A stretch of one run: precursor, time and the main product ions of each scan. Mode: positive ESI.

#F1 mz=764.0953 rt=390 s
m/z, Abund [%]
184.074, 6
340.286, 2
340.388, 4
424.403, 2
424.449, 5
579.535, 100
601.528, 2
623.500, 43
721.466, 2
721.479, 2

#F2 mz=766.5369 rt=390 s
m/z, Abund [%]
184.073, 9
339.290, 12
625.519, 100
766.547, 70

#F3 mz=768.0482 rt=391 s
m/z, Abund [%]
184.073, 11
339.281, 2
339.298, 3
340.291, 6
579.534, 8
625.518, 11
626.524, 100
627.526, 28

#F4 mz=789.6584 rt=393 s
m/z, Abund [%]
184.073, 23
603.538, 6
604.536, 78
605.549, 33
731.607, 100

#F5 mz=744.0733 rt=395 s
m/z, Abund [%]
184.072, 10
252.269, 3
264.267, 21
282.280, 2
534.523, 6
546.522, 38
548.538, 4
564.533, 42
582.544, 4
602.521, 13
603.525, 5
726.586, 100
734.573, 3
735.564, 4
736.573, 2

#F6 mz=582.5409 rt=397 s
m/z, Abund [%]
236.234, 7
252.264, 7
254.241, 2
264.267, 36
282.280, 4
300.293, 2
534.516, 9
546.522, 26
564.533, 100
565.440, 3
582.544, 27

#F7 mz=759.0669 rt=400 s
m/z, Abund [%]
125.000, 3
184.073, 100
185.078, 11
605.549, 5
723.492, 2
734.571, 5
735.569, 6
756.544, 8
757.555, 10
759.061, 3

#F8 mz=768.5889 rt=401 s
m/z, Abund [%]
184.073, 15
579.533, 1
627.534, 52
760.584, 4
768.582, 100

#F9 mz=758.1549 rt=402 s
m/z, Abund [%]
184.073, 100
185.074, 4
734.577, 2
755.608, 5

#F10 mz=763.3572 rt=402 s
m/z, Abund [%]
125.000, 3
184.074, 100
185.076, 45
186.078, 33
187.080, 4
761.152, 5

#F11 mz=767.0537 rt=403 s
m/z, Abund [%]
184.074, 42
185.082, 8
186.084, 5
252.264, 6
264.270, 100
478.307, 8
478.331, 16
577.518, 27
581.543, 18
586.594, 22
586.615, 36
604.600, 14
625.479, 14
625.513, 45
625.536, 58
626.507, 58
626.534, 52
767.053, 70

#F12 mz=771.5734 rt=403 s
m/z, Abund [%]
184.072, 17
262.252, 11
263.255, 7
561.548, 4
572.542, 6
573.544, 30
575.557, 3
590.551, 6
591.553, 38
599.496, 5
609.563, 3
723.498, 8
752.598, 3
753.608, 100
760.587, 54

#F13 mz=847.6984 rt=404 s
m/z, Abund [%]
184.073, 10
760.586, 100
767.659, 23
847.689, 3

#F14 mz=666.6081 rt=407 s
m/z, Abund [%]
281.251, 3
283.260, 11
309.280, 10
340.403, 1
551.498, 6
551.522, 2
648.589, 5
649.536, 2
666.603, 100

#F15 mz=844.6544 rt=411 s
m/z, Abund [%]
184.074, 12
703.567, 11
786.602, 100
844.650, 24

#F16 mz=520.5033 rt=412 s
m/z, Abund [%]
236.242, 2
252.271, 11
264.270, 85
282.282, 13
490.495, 5
490.517, 2
502.501, 9
503.340, 2
520.509, 100

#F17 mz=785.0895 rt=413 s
m/z, Abund [%]
184.074, 100
185.077, 11
264.262, 11
578.531, 4
601.493, 4
725.469, 4
741.505, 5
750.521, 5
760.559, 6
760.591, 20
760.628, 5
761.574, 11
761.604, 8
766.649, 13
782.570, 15
782.594, 4
783.546, 11
783.578, 18

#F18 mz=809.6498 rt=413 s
m/z, Abund [%]
125.000, 1
184.073, 31
604.540, 1
626.521, 3
750.512, 3
791.638, 1
809.648, 100

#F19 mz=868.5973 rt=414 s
m/z, Abund [%]
184.074, 9
683.597, 29
810.603, 100

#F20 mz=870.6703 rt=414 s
m/z, Abund [%]
184.074, 10
684.601, 3
685.606, 15
787.600, 8
811.609, 10
812.611, 100

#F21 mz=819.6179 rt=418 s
m/z, Abund [%]
184.073, 4
633.581, 11
634.585, 100
677.551, 2
678.554, 31
760.586, 2
761.588, 29

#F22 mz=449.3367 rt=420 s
m/z, Abund [%]
59.064, 45
431.419, 5
449.334, 100

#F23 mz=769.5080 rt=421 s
m/z, Abund [%]
341.306, 8
342.308, 7
627.535, 12
628.537, 100

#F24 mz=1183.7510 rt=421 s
m/z, Abund [%]
289.150, 21
614.334, 12
713.401, 10
937.099, 11
937.605, 16
994.143, 14
1050.701, 22
1087.667, 23
1088.001, 15
1120.695, 100
1121.027, 76
1124.225, 17
1139.699, 16
1140.034, 10
1173.762, 23
1177.712, 11
1178.049, 24
1178.377, 16

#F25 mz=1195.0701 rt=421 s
m/z, Abund [%]
289.148, 8
937.610, 6
994.146, 6
1050.184, 4
1050.686, 7
1087.676, 9
1088.003, 7
1120.693, 40
1121.024, 34
1124.230, 7
1139.701, 7
1173.760, 10
1178.050, 8
1178.385, 7
1183.719, 100
1184.051, 83
1189.387, 7
1189.729, 8

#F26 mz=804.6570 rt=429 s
m/z, Abund [%]
184.073, 12
619.564, 4
703.544, 3
746.605, 100
804.652, 28

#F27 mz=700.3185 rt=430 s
m/z, Abund [%]
184.072, 23
237.223, 26
311.265, 30
313.269, 100
337.262, 52
339.272, 10
388.258, 67
537.480, 26
559.513, 40
682.530, 59

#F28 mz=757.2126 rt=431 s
m/z, Abund [%]
264.268, 65
265.271, 100
266.277, 49
390.272, 26
564.556, 23
565.561, 23
574.561, 34
575.554, 82
576.551, 65
576.572, 37
577.556, 48
577.577, 89
588.550, 65
593.584, 26
594.566, 28
595.577, 67
616.539, 26
616.566, 28

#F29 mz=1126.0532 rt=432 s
m/z, Abund [%]
339.294, 2
364.272, 21
574.505, 100
702.518, 13
702.538, 40
1126.049, 32

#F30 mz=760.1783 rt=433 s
m/z, Abund [%]
125.000, 2
184.073, 100
185.076, 5
741.626, 2

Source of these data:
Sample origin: Mus musculus
Treatment: high-fat diet
Material: dorsal root ganglia
Time: 24 weeks of age
Strain: C57BL/6
Study: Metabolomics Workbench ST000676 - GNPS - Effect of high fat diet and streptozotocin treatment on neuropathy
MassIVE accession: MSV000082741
